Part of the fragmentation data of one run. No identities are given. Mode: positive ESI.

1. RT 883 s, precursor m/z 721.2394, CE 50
mass/charge & Relative [%] \\
487.3903 & 100 \\

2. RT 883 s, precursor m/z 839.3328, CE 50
mass/charge & Relative [%] \\
110.0716 & 100 \\
131.3803 & 46 \\
222.5048 & 41 \\
721.4741 & 55 \\

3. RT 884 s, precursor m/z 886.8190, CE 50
mass/charge & Relative [%] \\
95.2705 & 34 \\
108.6519 & 43 \\
110.0716 & 100 \\
119.8070 & 35 \\
120.0812 & 45 \\
144.6902 & 34 \\

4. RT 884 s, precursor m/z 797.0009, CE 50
mass/charge & Relative [%] \\
412.2189 & 36 \\
553.3127 & 40 \\
637.3245 & 38 \\
654.3580 & 90 \\
749.4387 & 55 \\
767.4470 & 100 \\

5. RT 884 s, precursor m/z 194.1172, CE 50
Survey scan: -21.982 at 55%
mass/charge & Relative [%] \\
58.0653 & 34 \\
107.0489 & 30 \\
135.0441 & 100 \\
194.1177 & 45 \\

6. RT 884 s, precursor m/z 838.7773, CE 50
mass/charge & Relative [%] \\
508.0360 & 100 \\

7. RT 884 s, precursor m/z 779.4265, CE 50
mass/charge & Relative [%] \\
1361.6262 & 100 \\
1488.5111 & 84 \\
1913.3232 & 92 \\

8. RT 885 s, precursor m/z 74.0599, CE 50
mass/charge & Relative [%] \\
46.0650 & 100 \\
74.0600 & 7 \\

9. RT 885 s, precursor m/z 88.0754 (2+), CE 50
mass/charge & Relative [%] \\
43.0179 & 14 \\
43.7834 & 9 \\
43.9189 & 9 \\
70.0650 & 51 \\
71.0491 & 13 \\
88.0756 & 100 \\
94.9271 & 12 \\
94.9356 & 9 \\
164.7928 & 10 \\

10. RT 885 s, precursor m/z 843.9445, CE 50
mass/charge & Relative [%] \\
716.1428 & 100 \\

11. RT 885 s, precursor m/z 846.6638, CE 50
mass/charge & Relative [%] \\
532.5128 & 100 \\

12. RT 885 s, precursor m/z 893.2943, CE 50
mass/charge & Relative [%] \\
654.3604 & 84 \\
767.4496 & 91 \\
864.8578 & 100 \\

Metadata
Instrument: Thermo Orbitrap Exploris 240
Run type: pooled QC
Run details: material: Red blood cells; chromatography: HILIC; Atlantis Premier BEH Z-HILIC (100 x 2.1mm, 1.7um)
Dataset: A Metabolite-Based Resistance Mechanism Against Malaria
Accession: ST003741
